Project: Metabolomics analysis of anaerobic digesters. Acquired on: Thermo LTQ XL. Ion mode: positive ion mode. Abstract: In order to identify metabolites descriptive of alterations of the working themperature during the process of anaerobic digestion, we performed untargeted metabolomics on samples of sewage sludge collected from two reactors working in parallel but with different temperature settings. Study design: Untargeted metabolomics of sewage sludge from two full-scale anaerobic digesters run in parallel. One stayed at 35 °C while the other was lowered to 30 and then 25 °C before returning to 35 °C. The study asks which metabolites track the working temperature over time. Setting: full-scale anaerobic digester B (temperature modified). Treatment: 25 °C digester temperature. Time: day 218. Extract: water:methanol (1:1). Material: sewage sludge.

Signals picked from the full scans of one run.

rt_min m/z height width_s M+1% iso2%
19.46 77.071 1.5e4 44 - -
19.46 158.986 1.1e4 22 - -
19.46 155.154 1.1e4 58 - -
19.47 164.116 2.5e4 14 - -
19.47 79.990 1.4e4 9 - -
19.49 104.992 9.9e3 6 - -
19.49 167.963 7.7e3 7 - -
19.50 217.049 1.0e4 59 - -
19.50 219.037 7.8e3 8 - -
19.52 165.109 2.1e5 11 - -
19.52 286.106 1.3e4 16 - -
19.52 302.305 9.1e3 12 - -
19.55 64.015 4.0e5 10 - -
19.55 158.996 9.8e4 43 - -
19.55 222.005 1.9e4 8 - -
19.55 268.103 1.7e4 18 - -
19.55 96.921 1.2e4 33 - -
19.55 165.965 1.2e4 39 - -
19.55 464.308 1.0e4 9 - -
19.56 140.002 3.4e5 23 - -
19.56 288.117 1.4e4 30 - -
19.56 98.975 1.4e4 15 - -
19.56 146.095 1.4e4 8 - -
19.56 242.087 9.7e3 46 - -
19.58 151.096 1.4e4 27 - -
19.58 414.953 1.2e4 22 - -
19.59 503.376 1.1e4 10 - -
19.61 306.263 1.1e4 10 - -
19.62 105.042 1.3e4 22 - -
19.62 267.172 9.6e3 20 - -
19.64 419.276 1.9e4 28 - -
19.67 158.985 8.6e3 27 - -
19.68 165.109 2.1e5 9 - -
19.68 83.060 8.9e3 5 - -
19.70 198.950 1.0e4 18 - -
19.70 328.321 8.6e3 35 - -
19.70 277.104 8.6e3 7 - -
19.70 289.113 7.7e3 15 - -
19.73 112.896 1.5e4 6 - -
19.73 480.280 1.0e4 18 - -
19.74 164.080 1.2e4 27 - -
19.74 164.140 1.2e4 23 - -
19.77 200.019 1.1e4 26 - -
19.79 164.107 1.0e5 4 - -
19.79 164.106 7.3e4 18 - -
19.79 286.120 2.3e4 20 - -
19.79 286.106 1.6e4 40 - -
19.79 200.027 1.1e4 18 - -
19.80 165.109 2.3e5 4 - -
19.80 139.989 1.1e4 8 - -
19.82 64.015 3.2e5 4 - -
19.82 364.091 2.1e4 30 - -
19.82 503.376 7.6e3 15 - -
19.83 398.002 1.5e4 16 - -
19.83 81.044 9.1e3 13 - -
19.85 60.063 3.4e4 13 - -
19.86 64.015 3.9e5 12 - -
19.86 325.073 1.9e4 16 - -
19.86 104.107 1.2e4 15 - -
19.86 158.986 1.1e4 16 - -
19.91 139.991 9.8e3 6 - -
19.91 193.143 9.1e3 18 - -
19.94 165.109 2.1e5 7 8 -
19.94 114.091 1.6e4 7 - -
19.94 200.027 8.6e3 14 - -
19.95 146.093 2.4e4 8 - -
19.98 124.095 1.7e4 8 - -
20.00 96.921 1.1e4 34 - -
20.00 247.210 9.3e3 7 - -
20.01 98.975 1.3e4 6 - -
20.01 165.965 1.0e4 9 - -
20.01 524.305 9.7e3 16 - -
20.01 95.024 7.9e3 7 - -
20.03 118.086 3.1e4 14 - -
20.03 326.069 1.2e4 12 - -
20.03 199.180 8.8e3 31 - -
20.04 105.042 1.6e4 24 - -
20.06 267.172 1.1e4 16 - -
20.06 83.060 8.3e3 29 - -
20.07 158.996 6.1e4 49 - -
20.07 120.966 4.1e4 75 - -
20.07 104.107 9.3e3 14 - -
20.07 87.091 7.6e3 6 - -
20.09 192.141 5.2e4 112 - -
20.09 80.993 1.2e4 16 - -
20.09 164.122 1.0e4 14 - -
20.10 164.107 4.9e4 7 - -
20.10 124.086 1.0e4 26 - -
20.12 112.896 1.7e4 11 - -
20.15 414.953 8.7e3 24 - -
20.16 64.015 3.6e5 12 - -
20.18 139.991 8.3e3 5 - -
20.21 524.305 7.5e3 7 - -
20.22 164.099 1.5e4 14 - -
20.22 60.045 7.6e3 18 - -
20.24 455.348 1.5e4 18 - -
20.27 88.075 8.3e4 212 - -
20.27 200.026 1.9e4 4 - -
20.27 268.097 1.8e4 13 - -
20.27 82.970 1.7e4 26 - -
20.27 96.921 1.6e4 48 - -
20.27 325.072 1.6e4 39 - -
20.27 153.089 1.6e4 11 - -
20.27 109.076 1.5e4 16 - -
20.27 146.094 1.4e4 6 - -
20.27 167.110 1.4e4 16 - -
20.27 611.354 1.3e4 40 - -
20.27 66.149 1.2e4 40 - -
20.27 194.635 1.1e4 22 - -
20.27 139.990 1.1e4 20 - -
20.27 218.996 1.1e4 21 - -
20.27 378.321 9.1e3 14 - -
20.28 165.109 2.5e5 23 - -
20.30 286.122 1.0e4 6 - -
20.30 158.984 8.2e3 23 - -
20.31 164.140 1.5e4 21 - -
20.31 81.044 9.1e3 12 - -
20.33 64.015 3.4e5 8 - -
20.33 166.114 1.0e4 24 - -
20.34 114.091 1.3e4 22 - -
20.34 166.113 1.3e4 30 - -
20.34 114.892 9.3e3 84 - -
20.36 326.066 1.2e4 23 - -
20.36 117.113 1.1e4 7 - -
20.36 83.060 9.7e3 24 - -
20.37 183.047 1.0e4 19 - -
20.39 524.305 9.7e3 13 - -
20.39 141.005 7.6e3 5 - -
20.40 287.117 1.2e5 128 - -
20.40 164.106 6.1e4 4 - -
20.40 286.107 1.7e4 36 - -
20.40 268.103 1.5e4 31 - -
20.42 146.093 2.2e4 8 - -
20.45 164.106 6.7e4 20 - -
20.45 79.991 1.2e4 3 - -
20.45 104.992 1.0e4 17 - -
20.46 165.109 2.2e5 8 - -
20.46 164.140 1.1e4 7 - -
20.46 200.018 8.0e3 20 - -
20.48 64.015 3.4e5 10 - -
20.49 286.120 1.6e4 22 - -
20.49 326.068 1.4e4 10 - -
20.49 98.975 1.0e4 14 - -
20.49 547.403 9.1e3 5 - -
20.51 124.095 1.4e4 7 - -
20.51 217.049 7.8e3 6 - -
20.52 164.104 3.1e4 18 - -
20.52 114.091 1.5e4 31 - -
20.54 480.279 9.4e3 43 - -
20.55 165.109 2.4e5 8 - -
20.55 181.028 2.4e5 87 - -
20.55 268.102 1.3e4 8 - -
20.55 288.117 1.1e4 20 - -
20.55 138.938 1.1e4 14 - -
20.55 338.967 1.0e4 59 - -
20.57 158.985 9.5e3 14 - -
20.57 267.172 9.4e3 8 - -
20.60 164.116 3.0e4 13 - -
20.61 117.113 2.1e4 24 - -
20.61 141.005 1.0e4 13 - -
20.61 378.321 8.5e3 9 - -
20.63 328.321 1.2e4 16 - -
20.63 150.094 1.2e4 67 - -
20.64 164.119 1.5e4 14 - -
20.64 243.287 9.9e3 18 - -
20.64 164.092 8.0e3 6 - -
20.66 286.106 1.5e4 31 - -
20.66 268.103 1.3e4 23 - -
20.67 164.106 5.5e4 8 - -
20.69 64.015 3.2e5 13 - -
20.69 164.124 7.4e3 6 - -
20.70 165.109 2.4e5 10 - -
20.70 61.047 7.8e3 7 - -
20.75 118.086 2.7e4 15 - -
20.75 306.264 1.1e4 31 - -
20.76 286.122 1.2e4 9 - -
20.76 105.042 1.2e4 15 - -
20.78 104.107 1.3e4 75 - -
20.78 274.237 8.6e3 14 - -
20.79 165.107 1.6e4 25 - -
20.79 164.140 1.5e4 13 - -
20.79 503.376 9.4e3 15 - -
20.81 77.071 1.5e4 20 - -
20.82 325.073 1.6e4 38 - -
20.82 455.349 9.9e3 14 - -
20.84 114.892 1.1e4 29 - -
20.85 164.106 7.5e4 4 - -
20.85 286.120 2.1e4 34 - -
20.85 164.080 1.4e4 30 - -
20.87 391.284 1.3e4 38 - -
20.88 112.895 2.6e4 37 - -
20.88 146.099 9.3e3 30 - -
20.88 164.095 8.3e3 5 - -
20.88 61.047 7.6e3 13 - -
20.90 166.113 1.6e4 22 - -
20.90 325.069 8.6e3 7 - -
20.91 64.015 3.1e5 4 - -
20.91 166.114 1.3e4 14 - -
20.91 124.086 7.7e3 21 - -
20.93 146.093 1.6e4 6 - -
